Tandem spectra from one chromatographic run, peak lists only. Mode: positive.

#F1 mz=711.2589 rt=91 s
Dominant, 70-100%: m/z 344.1823, 413.2038
Major, 30-70%: m/z 227.1041, 296.1224, 321.1543, 543.2405, 595.2702, 613.2798
Minor, 10-30%: m/z 167.0824, 199.1105, 349.1533, 414.2063, 478.1884, 711.2584

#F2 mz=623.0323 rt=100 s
Dominant, 70-100%: m/z 540.0064, 623.0320
Major, 30-70%: m/z 477.9907, 558.0174
Minor, 10-30%: m/z 393.9716, 413.9769, 415.9710, 455.9865, 475.9937
Trace, 0-10%: m/z 331.9547, 351.9608, 457.9835, 478.9832, 541.0110

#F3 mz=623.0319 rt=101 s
Dominant, 70-100%: m/z 540.0054, 623.0312
Major, 30-70%: m/z 477.9901, 558.0165
Minor, 10-30%: m/z 393.9718, 413.9765, 415.9736, 455.9872, 475.9937, 541.0065
Trace, 0-10%: m/z 289.9428, 331.9535, 351.9596, 457.9856

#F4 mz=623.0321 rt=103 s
Dominant, 70-100%: m/z 540.0053, 623.0318
Major, 30-70%: m/z 477.9902, 558.0168
Minor, 10-30%: m/z 393.9717, 413.9760, 415.9721, 455.9867, 475.9933
Trace, 0-10%: m/z 291.9394, 331.9535, 351.9583, 457.9870, 541.0095

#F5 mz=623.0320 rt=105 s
Dominant, 70-100%: m/z 540.0054, 623.0318
Major, 30-70%: m/z 477.9882, 558.0170
Minor, 10-30%: m/z 331.9537, 393.9697, 413.9780, 415.9729, 455.9872, 475.9937, 541.0070
Trace, 0-10%: m/z 289.9421, 351.9613, 457.9859

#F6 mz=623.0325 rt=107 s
Dominant, 70-100%: m/z 540.0067, 623.0323
Major, 30-70%: m/z 477.9890, 558.0168
Minor, 10-30%: m/z 393.9695, 413.9766, 415.9731, 455.9879, 475.9931, 541.0096
Trace, 0-10%: m/z 289.9442, 331.9528, 351.9594, 457.9835

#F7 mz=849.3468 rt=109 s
Dominant, 70-100%: m/z 475.1672
Major, 30-70%: m/z 229.1552, 231.0983, 245.0768, 262.1040, 346.1270, 358.1599, 375.1880, 588.2535, 849.3464
Minor, 10-30%: m/z 242.1521, 244.0917, 560.2559, 716.3124

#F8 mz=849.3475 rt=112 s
Dominant, 70-100%: m/z 229.1546
Major, 30-70%: m/z 358.1640, 475.1696
Minor, 10-30%: m/z 231.1050, 245.0778, 262.1017, 346.1267, 375.1869, 447.1756, 457.1553, 476.1718, 570.2398, 588.2531, 849.3403

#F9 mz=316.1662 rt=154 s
Dominant, 70-100%: m/z 272.1360
Minor, 10-30%: m/z 70.0658, 183.1242, 200.1507, 213.0881, 273.1378
Trace, 0-10%: m/z 104.0529, 112.0870, 141.1020, 157.1084, 195.0778, 227.1140, 229.1554, 255.1095

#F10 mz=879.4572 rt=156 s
Dominant, 70-100%: m/z 454.2303, 879.4573
Major, 30-70%: m/z 511.2520
Minor, 10-30%: m/z 357.1776, 455.2339, 512.2559, 523.2878, 721.3885
Trace, 0-10%: m/z 155.0816, 268.1295, 325.1523, 341.2195, 693.3582, 722.3913

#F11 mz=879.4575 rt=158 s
Dominant, 70-100%: m/z 454.2303, 879.4573
Major, 30-70%: m/z 511.2514
Minor, 10-30%: m/z 155.0808, 230.1136, 357.1756, 455.2317, 512.2518, 523.2881, 721.3857
Trace, 0-10%: m/z 244.1290, 268.1289, 325.1521, 693.3582

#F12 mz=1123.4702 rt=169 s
Dominant, 70-100%: m/z 1123.4750
Minor, 10-30%: m/z 230.1162, 253.1286, 569.2896, 1073.9835, 1074.4791, 1074.9869
Trace, 0-10%: m/z 439.1470, 609.3351, 695.2662, 737.4010, 782.4520, 1065.4407, 1065.9504

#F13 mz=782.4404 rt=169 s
Dominant, 70-100%: m/z 427.2562
Minor, 10-30%: m/z 243.1096, 428.2589
Trace, 0-10%: m/z 211.1437, 302.1727, 308.1956, 330.2021, 338.1830, 356.1931, 409.2428, 429.2600, 543.2759, 555.3143, 782.4435

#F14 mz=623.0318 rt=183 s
Dominant, 70-100%: m/z 540.0061, 623.0326
Major, 30-70%: m/z 477.9886, 558.0162
Minor, 10-30%: m/z 213.1233, 393.9722, 415.9730, 455.9883, 475.9934
Trace, 0-10%: m/z 215.1394, 331.9548, 351.9619, 413.9771, 541.0091

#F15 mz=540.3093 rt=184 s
Dominant, 70-100%: m/z 340.1617, 427.2560, 453.2455
Major, 30-70%: m/z 173.1285, 215.1393, 226.1185
Minor, 10-30%: m/z 70.0660, 86.0972, 200.1393, 201.1236, 211.1443, 330.2031, 425.2499, 428.2590

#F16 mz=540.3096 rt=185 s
Dominant, 70-100%: m/z 340.1620, 427.2549
Major, 30-70%: m/z 173.1286, 215.1386, 226.1191, 453.2462
Minor, 10-30%: m/z 70.0659, 86.0970, 183.1487, 201.1245, 211.1435, 330.2035, 425.2487, 428.2585

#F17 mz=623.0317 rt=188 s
Dominant, 70-100%: m/z 540.0060, 623.0327
Major, 30-70%: m/z 477.9889, 558.0168
Minor, 10-30%: m/z 229.1543, 383.2290, 393.9694, 415.9731, 455.9873, 475.9928
Trace, 0-10%: m/z 217.1323, 286.1750, 413.9747, 541.0068

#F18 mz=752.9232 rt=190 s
Dominant, 70-100%: m/z 215.1389
Major, 30-70%: m/z 653.3616
Minor, 10-30%: m/z 216.1418, 226.1183, 316.1879, 340.1625, 425.2516, 453.2464, 635.3526, 638.3500, 654.3651
Trace, 0-10%: m/z 454.2472, 537.2996, 639.3527

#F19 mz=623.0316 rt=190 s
Dominant, 70-100%: m/z 540.0059, 623.0322
Major, 30-70%: m/z 477.9909, 558.0165
Minor, 10-30%: m/z 229.1557, 331.9535, 393.9702, 413.9795, 415.9741, 455.9867, 475.9939, 541.0112
Trace, 0-10%: m/z 213.1247, 383.2291

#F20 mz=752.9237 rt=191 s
Dominant, 70-100%: m/z 215.1395
Major, 30-70%: m/z 340.1623, 653.3616
Minor, 10-30%: m/z 216.1430, 226.1179, 316.1863, 453.2462, 635.3521, 638.3508, 654.3607
Trace, 0-10%: m/z 230.1137, 540.2778, 636.3423, 639.3551

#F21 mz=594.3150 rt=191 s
Dominant, 70-100%: m/z 245.1137
Minor, 10-30%: m/z 246.1173, 342.1814, 455.2673, 583.3245
Trace, 0-10%: m/z 86.0966, 120.0796, 213.1227, 307.1657, 343.1846, 427.2711, 456.2682, 555.3300, 584.3286

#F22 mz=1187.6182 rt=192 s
Dominant, 70-100%: m/z 827.4297
Major, 30-70%: m/z 583.3240, 828.4326
Minor, 10-30%: m/z 455.2643, 584.3267, 829.4395, 889.4825, 890.4867, 1133.5883
Trace, 0-10%: m/z 307.1656, 342.1803, 1115.5815, 1134.5900, 1169.6168

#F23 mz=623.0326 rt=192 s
Dominant, 70-100%: m/z 540.0063, 623.0323
Major, 30-70%: m/z 477.9897, 558.0168
Minor, 10-30%: m/z 393.9697, 413.9765, 415.9749, 455.9883, 475.9941
Trace, 0-10%: m/z 229.1542, 289.9440, 331.9547, 351.9602, 541.0056

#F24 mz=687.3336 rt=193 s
Dominant, 70-100%: m/z 229.1551
Minor, 10-30%: m/z 212.1031, 217.0825, 230.1582, 440.2513, 534.2199
Trace, 0-10%: m/z 70.0659, 167.0818, 288.1197, 309.1455, 343.1984, 441.2530, 535.2233, 647.3041

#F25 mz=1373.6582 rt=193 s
Dominant, 70-100%: m/z 440.2509, 934.4168, 1373.6587
Major, 30-70%: m/z 229.1549, 935.4180
Minor, 10-30%: m/z 212.1031, 441.2533, 534.2205, 553.3340, 647.3029, 821.3342, 906.4225, 916.4055, 936.4219

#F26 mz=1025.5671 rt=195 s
Dominant, 70-100%: m/z 827.4308
Major, 30-70%: m/z 583.3238, 781.4620, 828.4332, 1025.5669
Minor, 10-30%: m/z 455.2654, 584.3256, 782.4640, 829.4359
Trace, 0-10%: m/z 245.1131, 342.1823, 373.1734, 653.4021, 783.4658

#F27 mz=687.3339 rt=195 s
Dominant, 70-100%: m/z 229.1550
Minor, 10-30%: m/z 212.1030, 217.0824, 230.1577, 440.2515, 534.2204
Trace, 0-10%: m/z 70.0658, 167.0821, 288.1197, 309.1455, 441.2504, 535.2244, 647.3046, 685.3717

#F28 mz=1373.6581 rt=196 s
Dominant, 70-100%: m/z 440.2501, 934.4159, 1373.6545
Major, 30-70%: m/z 229.1543, 935.4166
Minor, 10-30%: m/z 212.1034, 441.2528, 534.2217, 553.3340, 647.3047, 821.3297, 906.4211, 916.4062, 936.4226

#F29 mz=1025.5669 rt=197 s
Dominant, 70-100%: m/z 827.4298
Major, 30-70%: m/z 583.3241, 781.4612, 828.4319, 1025.5674
Minor, 10-30%: m/z 342.1814, 455.2661, 584.3265, 782.4646, 829.4372
Trace, 0-10%: m/z 213.1241, 245.1145, 373.1729, 653.4031

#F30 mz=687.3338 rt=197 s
Dominant, 70-100%: m/z 229.1543
Major, 30-70%: m/z 685.3652
Minor, 10-30%: m/z 212.1038, 213.1242, 217.0827, 230.1144, 440.2489, 534.2200
Trace, 0-10%: m/z 120.0801, 183.1498, 230.1587, 244.1296, 309.1476, 647.3011

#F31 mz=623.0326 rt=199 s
Dominant, 70-100%: m/z 540.0063, 623.0322
Major, 30-70%: m/z 477.9904
Minor, 10-30%: m/z 393.9718, 413.9771, 415.9712, 455.9867, 475.9927, 558.0159
Trace, 0-10%: m/z 331.9531, 351.9599, 353.9561, 457.9850, 541.0103

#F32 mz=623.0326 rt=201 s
Dominant, 70-100%: m/z 540.0059, 623.0326
Major, 30-70%: m/z 477.9896, 558.0167
Minor, 10-30%: m/z 331.9561, 393.9703, 415.9723, 455.9881, 475.9948
Trace, 0-10%: m/z 289.9435, 351.9624, 353.9562, 413.9784, 541.0112

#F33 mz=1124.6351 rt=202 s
Dominant, 70-100%: m/z 926.4988
Major, 30-70%: m/z 583.3244, 781.4620, 927.5019, 1124.6359
Minor, 10-30%: m/z 342.1821, 344.1821, 455.2653, 472.2410, 584.3264, 782.4651, 827.4292, 928.5052
Trace, 0-10%: m/z 653.4034

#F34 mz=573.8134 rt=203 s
Dominant, 70-100%: m/z 171.1486, 474.7467
Major, 30-70%: m/z 426.2169, 475.2462
Minor, 10-30%: m/z 70.0644, 199.1425, 229.1560, 425.2075, 426.7157, 475.7435
Trace, 0-10%: m/z 72.0803, 116.0702, 197.1280, 217.1347

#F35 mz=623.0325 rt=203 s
Dominant, 70-100%: m/z 540.0060, 623.0318
Major, 30-70%: m/z 477.9902, 558.0166
Minor, 10-30%: m/z 393.9706, 413.9761, 415.9731, 455.9876, 475.9926
Trace, 0-10%: m/z 289.9447, 331.9557, 351.9601, 353.9566, 541.0094

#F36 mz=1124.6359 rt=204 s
Dominant, 70-100%: m/z 926.4983
Major, 30-70%: m/z 583.3246, 781.4598, 927.5013, 1124.6351
Minor, 10-30%: m/z 455.2653, 584.3252, 782.4622, 827.4286, 928.4996
Trace, 0-10%: m/z 342.1818, 344.1832, 472.2407, 653.4022

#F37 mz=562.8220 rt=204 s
Dominant, 70-100%: m/z 171.1499, 227.1033, 344.1830, 455.2643
Major, 30-70%: m/z 70.0659, 199.1078, 199.1441, 245.1201, 342.1818, 358.2114, 472.2912
Minor, 10-30%: m/z 292.1657, 427.2682, 555.3304

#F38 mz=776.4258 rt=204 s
Dominant, 70-100%: m/z 245.1138
Major, 30-70%: m/z 583.3245
Minor, 10-30%: m/z 230.1144, 246.1171, 296.1969, 331.1622, 584.3255, 626.3522, 707.4072, 725.4195, 726.4218
Trace, 0-10%: m/z 342.1792, 395.2654, 455.2669

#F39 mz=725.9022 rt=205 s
Dominant, 70-100%: m/z 245.1140
Minor, 10-30%: m/z 246.1168, 296.1964, 525.3040, 583.3246, 624.3719
Trace, 0-10%: m/z 197.1286, 230.1142, 342.1824, 395.2651, 455.2658, 584.3287, 606.3623, 625.3778

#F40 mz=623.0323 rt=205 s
Dominant, 70-100%: m/z 540.0059, 623.0317
Major, 30-70%: m/z 477.9892, 558.0182
Minor, 10-30%: m/z 393.9710, 413.9758, 415.9720, 455.9886, 475.9941
Trace, 0-10%: m/z 289.9427, 331.9539, 351.9601, 457.9876, 541.0097

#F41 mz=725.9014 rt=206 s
Dominant, 70-100%: m/z 245.1142
Minor, 10-30%: m/z 296.1964, 455.2633, 583.3245, 624.3712
Trace, 0-10%: m/z 197.1295, 230.1137, 246.1165, 508.2809, 525.3031, 555.3258, 584.3252, 606.3676, 625.3802

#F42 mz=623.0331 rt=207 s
Dominant, 70-100%: m/z 540.0063, 623.0330
Major, 30-70%: m/z 477.9905, 558.0161
Minor, 10-30%: m/z 393.9711, 413.9770, 415.9738, 455.9868, 475.9936
Trace, 0-10%: m/z 289.9427, 331.9539, 351.9597, 457.9842, 541.0095

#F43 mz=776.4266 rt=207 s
Dominant, 70-100%: m/z 245.1132
Major, 30-70%: m/z 230.1154, 583.3261
Minor, 10-30%: m/z 197.1305, 229.1548, 246.1170, 296.1946, 331.1646, 455.2600, 609.3439, 626.3555, 707.4082, 725.4205, 726.4248

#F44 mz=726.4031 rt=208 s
Dominant, 70-100%: m/z 245.1138
Minor, 10-30%: m/z 197.1293, 213.1225, 246.1176, 455.2631, 583.3250, 624.3730
Trace, 0-10%: m/z 217.1364, 230.1153, 342.1829, 395.2701, 409.2056, 525.3033, 606.3629

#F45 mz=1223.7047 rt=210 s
Dominant, 70-100%: m/z 926.4997
Major, 30-70%: m/z 583.3221, 880.5272, 927.4975, 1223.7085
Minor, 10-30%: m/z 342.1810, 455.2622, 584.3248, 752.4725, 753.4764, 827.4273, 881.5402, 928.4953, 1025.5629

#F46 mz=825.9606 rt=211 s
Dominant, 70-100%: m/z 344.1819
Major, 30-70%: m/z 583.3251, 725.4203
Minor, 10-30%: m/z 227.1024, 230.1142, 296.2010, 331.1631, 345.1835, 395.2648, 584.3255, 626.3493, 707.4114, 726.4187
Trace, 0-10%: m/z 708.4136

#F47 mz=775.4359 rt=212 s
Dominant, 70-100%: m/z 344.1823
Major, 30-70%: m/z 583.3243, 624.3723
Minor, 10-30%: m/z 199.1092, 227.1022, 230.1141, 296.1960, 345.1859, 395.2656, 455.2680, 525.3081, 584.3303, 606.3602, 625.3792

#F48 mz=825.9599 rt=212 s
Dominant, 70-100%: m/z 344.1812
Major, 30-70%: m/z 227.1026, 583.3207, 725.4189, 726.4224
Minor, 10-30%: m/z 199.1064, 230.1113, 245.1118, 345.1882, 496.3126, 584.3220, 608.3394, 626.3552, 707.4108

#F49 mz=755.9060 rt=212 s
Dominant, 70-100%: m/z 755.9075
Major, 30-70%: m/z 229.1548
Minor, 10-30%: m/z 169.1329, 338.1342, 409.2075, 437.2020, 550.2829
Trace, 0-10%: m/z 197.1286, 360.1916, 438.2053, 625.3811, 636.3619, 699.3600, 699.8624

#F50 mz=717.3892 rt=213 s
Dominant, 70-100%: m/z 245.1136
Major, 30-70%: m/z 409.2086, 508.2777, 583.3243
Minor, 10-30%: m/z 169.1339, 246.1156, 310.1393, 342.1815, 381.2143, 455.2648, 480.2812, 509.2796, 584.3260, 607.3484

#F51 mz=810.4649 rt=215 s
Dominant, 70-100%: m/z 360.1927
Minor, 10-30%: m/z 263.1393, 361.1958
Trace, 0-10%: m/z 200.1385, 228.1322, 229.1556, 245.1164, 362.1984, 409.2401, 459.2542, 537.3026, 583.3185, 638.3403

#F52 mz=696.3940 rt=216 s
Dominant, 70-100%: m/z 245.1140
Major, 30-70%: m/z 200.1396, 583.3222
Minor, 10-30%: m/z 228.1352, 246.1178, 342.1816, 455.2690, 584.3301, 638.3517
Trace, 0-10%: m/z 195.1125, 314.1830, 427.2706, 472.2908, 555.3292

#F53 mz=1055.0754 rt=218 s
Dominant, 70-100%: m/z 245.1136
Major, 30-70%: m/z 583.3220, 827.4318
Minor, 10-30%: m/z 200.1416, 246.1188, 342.1843, 355.1590, 455.2688, 584.3317, 828.4325, 849.4092, 941.0079, 941.5138, 942.0128

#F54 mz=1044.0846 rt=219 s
Dominant, 70-100%: m/z 245.1135
Major, 30-70%: m/z 827.4321
Minor, 10-30%: m/z 246.1167, 583.3215, 584.3287, 828.4312
Trace, 0-10%: m/z 342.1816, 355.1612, 373.1695, 455.2662, 456.2691, 472.2950, 829.4351, 1032.6138

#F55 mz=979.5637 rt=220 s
Dominant, 70-100%: m/z 583.3234, 698.3893
Major, 30-70%: m/z 455.2667, 584.3282
Minor, 10-30%: m/z 226.1194, 227.1024, 244.1294, 245.1144, 342.1803, 344.1825, 472.2928, 699.3868, 700.4030, 797.4568

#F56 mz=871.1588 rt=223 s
Dominant, 70-100%: m/z 344.1818, 473.2773
Major, 30-70%: m/z 474.2798, 583.3247
Minor, 10-30%: m/z 227.1031, 340.1617, 342.1820, 343.1853, 376.2238, 453.2477, 475.2840, 584.3263, 638.3521, 653.3614

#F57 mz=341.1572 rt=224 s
Dominant, 70-100%: m/z 341.1581
Minor, 10-30%: m/z 147.0451, 177.0555, 178.1230, 241.1068, 261.1103
Trace, 0-10%: m/z 110.0697, 145.0294, 148.0468, 149.0617, 163.0761, 164.0811

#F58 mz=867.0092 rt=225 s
Dominant, 70-100%: m/z 473.2761
Minor, 10-30%: m/z 376.2219, 474.2807
Trace, 0-10%: m/z 120.0816, 200.1394, 228.1374, 245.1198, 342.1797, 344.1846, 475.2774, 572.3429, 573.3521, 583.3266, 638.3530

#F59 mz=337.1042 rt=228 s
Dominant, 70-100%: m/z 215.9850
Major, 30-70%: m/z 101.9495, 179.9638, 197.9749, 261.1109
Minor, 10-30%: m/z 119.9608, 155.9806, 234.0775, 321.1262
Trace, 0-10%: m/z 113.0591, 221.0791, 235.0890, 247.1248, 275.9836

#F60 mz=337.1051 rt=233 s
Dominant, 70-100%: m/z 215.9848
Major, 30-70%: m/z 101.9499, 179.9639, 197.9751
Minor, 10-30%: m/z 119.9610, 337.1035
Trace, 0-10%: m/z 110.0691, 121.9566, 137.9700, 216.9954, 233.9960, 249.0897, 257.9784, 265.1581

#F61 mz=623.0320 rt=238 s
Dominant, 70-100%: m/z 540.0064, 623.0332
Major, 30-70%: m/z 477.9902, 558.0167
Minor, 10-30%: m/z 393.9702, 413.9767, 415.9715, 455.9865, 475.9942
Trace, 0-10%: m/z 289.9452, 331.9538, 351.9606, 457.9838, 541.0085

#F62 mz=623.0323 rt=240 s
Dominant, 70-100%: m/z 540.0062, 623.0329
Major, 30-70%: m/z 477.9892, 558.0167
Minor, 10-30%: m/z 393.9706, 413.9767, 415.9723, 455.9875, 475.9936
Trace, 0-10%: m/z 289.9444, 331.9528, 351.9613, 457.9844, 541.0056

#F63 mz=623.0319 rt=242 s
Dominant, 70-100%: m/z 540.0057, 623.0315
Major, 30-70%: m/z 477.9890, 558.0164
Minor, 10-30%: m/z 393.9714, 413.9774, 415.9716, 455.9874, 475.9944
Trace, 0-10%: m/z 289.9441, 331.9547, 351.9605, 457.9827, 541.0079

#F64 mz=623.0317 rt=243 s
Dominant, 70-100%: m/z 540.0065, 623.0319
Major, 30-70%: m/z 477.9895, 558.0173
Minor, 10-30%: m/z 331.9545, 393.9718, 413.9780, 415.9723, 455.9884, 475.9937, 541.0099
Trace, 0-10%: m/z 289.9434, 351.9607, 353.9550

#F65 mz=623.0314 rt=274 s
Dominant, 70-100%: m/z 540.0067, 623.0305
Major, 30-70%: m/z 477.9889, 558.0161
Minor, 10-30%: m/z 393.9701, 413.9773, 415.9713, 455.9868, 475.9928
Trace, 0-10%: m/z 289.9444, 331.9532, 351.9591, 457.9831, 541.0090

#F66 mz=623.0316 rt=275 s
Dominant, 70-100%: m/z 540.0052, 623.0325
Major, 30-70%: m/z 477.9896, 558.0168
Minor, 10-30%: m/z 393.9711, 413.9778, 415.9735, 455.9876, 475.9929
Trace, 0-10%: m/z 289.9419, 331.9524, 351.9602, 353.9539, 541.0104

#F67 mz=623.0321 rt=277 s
Dominant, 70-100%: m/z 540.0061, 623.0319
Major, 30-70%: m/z 477.9884, 558.0158
Minor, 10-30%: m/z 393.9694, 413.9762, 415.9712, 455.9880, 475.9959
Trace, 0-10%: m/z 289.9420, 331.9551, 351.9605, 457.9822, 541.0098

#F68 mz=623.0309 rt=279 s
Dominant, 70-100%: m/z 540.0054, 623.0316
Major, 30-70%: m/z 477.9890, 558.0157
Minor, 10-30%: m/z 393.9702, 413.9746, 415.9731, 455.9877, 475.9925
Trace, 0-10%: m/z 289.9430, 331.9554, 351.9607, 457.9854, 541.0085

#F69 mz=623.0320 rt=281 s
Dominant, 70-100%: m/z 540.0061, 623.0325
Major, 30-70%: m/z 477.9881, 558.0165
Minor, 10-30%: m/z 393.9695, 413.9766, 415.9720, 455.9891, 475.9954, 541.0102
Trace, 0-10%: m/z 289.9446, 331.9544, 351.9602, 353.9586

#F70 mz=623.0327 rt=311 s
Dominant, 70-100%: m/z 540.0056, 623.0328
Major, 30-70%: m/z 477.9891, 558.0165
Minor, 10-30%: m/z 331.9533, 393.9701, 413.9762, 415.9728, 455.9869, 475.9934, 541.0071
Trace, 0-10%: m/z 289.9444, 351.9598, 373.9633

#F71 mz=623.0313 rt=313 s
Dominant, 70-100%: m/z 540.0057, 623.0326
Major, 30-70%: m/z 477.9895, 558.0175
Minor, 10-30%: m/z 331.9531, 393.9700, 413.9753, 415.9721, 455.9883, 475.9922
Trace, 0-10%: m/z 351.9605, 353.9578, 457.9863, 541.0085

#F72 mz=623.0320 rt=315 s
Dominant, 70-100%: m/z 540.0066, 623.0323
Major, 30-70%: m/z 477.9897, 558.0161
Minor, 10-30%: m/z 331.9553, 393.9709, 413.9774, 415.9725, 455.9895, 475.9930
Trace, 0-10%: m/z 289.9443, 351.9598, 457.9849, 541.0112

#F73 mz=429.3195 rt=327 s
Dominant, 70-100%: m/z 429.3184
Minor, 10-30%: m/z 324.3275
Trace, 0-10%: m/z 107.9681, 325.3282

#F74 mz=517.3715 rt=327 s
Dominant, 70-100%: m/z 517.3705
Trace, 0-10%: m/z 107.9676

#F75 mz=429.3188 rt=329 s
Dominant, 70-100%: m/z 429.3192
Minor, 10-30%: m/z 324.3265
Trace, 0-10%: m/z 107.9680, 157.0002, 325.3285

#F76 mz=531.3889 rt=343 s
Dominant, 70-100%: m/z 531.3856
Minor, 10-30%: m/z 107.9679, 363.1752, 419.2345
Trace, 0-10%: m/z 251.0453, 307.1106, 475.2874

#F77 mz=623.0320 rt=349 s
Dominant, 70-100%: m/z 540.0065, 623.0322
Major, 30-70%: m/z 477.9904, 558.0162
Minor, 10-30%: m/z 393.9709, 413.9779, 415.9748, 455.9879, 475.9948, 541.0109
Trace, 0-10%: m/z 289.9431, 331.9554, 333.9513, 351.9602

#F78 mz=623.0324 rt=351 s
Dominant, 70-100%: m/z 540.0059, 623.0332
Major, 30-70%: m/z 477.9900, 558.0176
Minor, 10-30%: m/z 393.9715, 413.9765, 415.9717, 455.9866, 475.9940, 541.0084
Trace, 0-10%: m/z 289.9440, 331.9555, 351.9606, 457.9814

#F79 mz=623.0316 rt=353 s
Dominant, 70-100%: m/z 540.0063, 623.0320
Major, 30-70%: m/z 477.9893, 558.0176
Minor, 10-30%: m/z 393.9713, 413.9769, 415.9724, 455.9887, 475.9933
Trace, 0-10%: m/z 289.9444, 331.9557, 351.9601, 395.9668, 541.0084

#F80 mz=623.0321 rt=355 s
Dominant, 70-100%: m/z 540.0065, 623.0325
Major, 30-70%: m/z 477.9896, 558.0152
Minor, 10-30%: m/z 393.9696, 413.9777, 415.9718, 455.9860, 475.9946
Trace, 0-10%: m/z 289.9436, 331.9549, 351.9618, 457.9838, 541.0110

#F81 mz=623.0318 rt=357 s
Dominant, 70-100%: m/z 540.0060, 623.0334
Major, 30-70%: m/z 477.9885, 558.0153
Minor, 10-30%: m/z 393.9707, 415.9735, 455.9878, 475.9929, 541.0078
Trace, 0-10%: m/z 289.9425, 331.9536, 351.9601, 353.9549, 413.9790

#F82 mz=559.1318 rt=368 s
Dominant, 70-100%: m/z 559.1339
Trace, 0-10%: m/z 107.9652, 225.0591, 519.2536

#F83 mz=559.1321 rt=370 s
Dominant, 70-100%: m/z 559.1318
Minor, 10-30%: m/z 107.9668
Trace, 0-10%: m/z 176.0647, 223.0621, 225.0637, 287.0026, 298.9155, 301.0625, 301.2114, 302.2161, 356.0714, 357.0656, 371.0998, 519.2553

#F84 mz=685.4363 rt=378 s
Dominant, 70-100%: m/z 685.4379
Minor, 10-30%: m/z 519.2592
Trace, 0-10%: m/z 107.9693, 176.0643, 383.1960, 520.2683, 622.0450

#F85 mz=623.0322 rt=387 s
Dominant, 70-100%: m/z 540.0061, 623.0333
Major, 30-70%: m/z 477.9887, 558.0159
Minor, 10-30%: m/z 393.9707, 413.9761, 415.9731, 455.9876, 475.9931, 541.0129
Trace, 0-10%: m/z 289.9424, 331.9529, 351.9589, 353.9565

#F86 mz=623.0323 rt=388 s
Dominant, 70-100%: m/z 540.0064, 623.0323
Major, 30-70%: m/z 477.9893, 558.0182
Minor, 10-30%: m/z 393.9720, 413.9775, 415.9745, 455.9875, 475.9917
Trace, 0-10%: m/z 289.9429, 331.9525, 351.9602, 353.9559, 541.0089

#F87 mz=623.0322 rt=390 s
Dominant, 70-100%: m/z 540.0059, 623.0322
Major, 30-70%: m/z 477.9895, 558.0163
Minor, 10-30%: m/z 393.9710, 413.9753, 415.9749, 455.9884, 475.9944, 541.0082
Trace, 0-10%: m/z 289.9427, 331.9541, 351.9598, 353.9555

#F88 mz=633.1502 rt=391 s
Dominant, 70-100%: m/z 633.1503
Minor, 10-30%: m/z 357.0670
Trace, 0-10%: m/z 192.9474, 223.0623, 224.0673, 225.0415, 227.0390, 287.0099, 299.0724, 301.0566, 355.0673, 356.0732, 361.0257, 371.0977

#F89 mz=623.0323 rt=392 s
Dominant, 70-100%: m/z 540.0055, 623.0330
Major, 30-70%: m/z 477.9884, 558.0167
Minor, 10-30%: m/z 393.9712, 413.9755, 415.9721, 455.9883, 475.9935
Trace, 0-10%: m/z 331.9527, 351.9601, 353.9558, 478.9864, 541.0092

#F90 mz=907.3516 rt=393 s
Dominant, 70-100%: m/z 907.3513
Trace, 0-10%: m/z 247.1653, 354.8461, 515.1930, 887.3647

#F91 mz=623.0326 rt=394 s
Dominant, 70-100%: m/z 540.0060, 623.0327
Major, 30-70%: m/z 477.9893, 558.0168
Minor, 10-30%: m/z 331.9539, 393.9692, 413.9771, 415.9698, 455.9867, 475.9942, 541.0093
Trace, 0-10%: m/z 289.9439, 351.9630, 457.9839

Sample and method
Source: Bacteroides vulgatus
Instrument: impact HD
Material: bacterial culture
Treatment: reference chemical compound mix
Extract: methanol-water (1:1)
Time: 48 h
Strain: ATCC 8482
Setting: anaerobic
Medium: diluted BHI
Study: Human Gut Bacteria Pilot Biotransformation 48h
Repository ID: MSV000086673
